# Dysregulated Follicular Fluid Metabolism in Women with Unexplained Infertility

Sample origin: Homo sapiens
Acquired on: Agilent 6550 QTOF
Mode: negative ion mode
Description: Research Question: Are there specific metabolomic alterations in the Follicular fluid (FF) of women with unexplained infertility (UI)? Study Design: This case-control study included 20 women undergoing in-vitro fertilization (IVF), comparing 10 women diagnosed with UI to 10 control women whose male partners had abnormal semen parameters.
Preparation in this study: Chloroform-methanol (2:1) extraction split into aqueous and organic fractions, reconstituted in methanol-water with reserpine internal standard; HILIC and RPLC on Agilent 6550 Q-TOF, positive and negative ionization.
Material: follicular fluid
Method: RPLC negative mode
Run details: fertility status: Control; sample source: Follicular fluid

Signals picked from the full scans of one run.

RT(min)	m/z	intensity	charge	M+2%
21.38	155.9063	7.3e2	-	-
21.38	196.9392	5.5e2	-	-
21.38	296.9957	3.7e2	-	-
21.40	205.8304	8.4e2	-	-
21.40	210.9447	7.6e2	-	-
21.40	222.8389	7.5e2	-	-
21.40	265.8435	6.6e2	-	-
21.40	220.9785	5.7e2	-	-
21.40	279.8509	4.7e2	-	-
21.41	200.9159	9.4e2	-	-
21.41	178.9746	8.9e2	-	-
21.41	179.8346	4.7e2	-	-
21.41	133.8825	3.7e2	-	-
21.41	206.8179	3.5e2	-	-
21.43	134.8873	3.1e3	-	-
21.43	154.9452	1.2e3	-	-
21.43	258.7581	3.5e2	-	-
21.45	276.9867	4.8e2	-	-
21.45	254.7644	4.8e2	-	-
21.45	320.7362	4.4e2	-	-
21.45	120.9340	4.4e2	-	-
21.45	182.8555	2.8e2	-	-
21.46	228.9544	6.4e2	-	-
21.46	209.8273	5.5e2	-	-
21.46	266.7898	5.2e2	-	-
21.46	124.8874	4.7e2	-	-
21.48	236.8902	5.1e2	-	-
21.48	248.9894	5.0e2	-	-
21.48	178.9871	4.6e2	-	-
21.48	142.9873	4.4e2	-	-
21.51	171.0144	4.5e2	-	-
21.51	173.8322	3.3e2	-	-
21.53	252.9361	7.0e2	-	-
21.53	158.9471	6.0e2	-	-
21.53	176.9139	5.7e2	-	-
21.53	256.9471	4.9e2	-	-
21.53	114.9292	4.4e2	-	-
21.53	196.9333	3.2e2	-	-
21.55	296.9446	3.7e2	-	-
21.55	366.9925	2.8e2	-	-
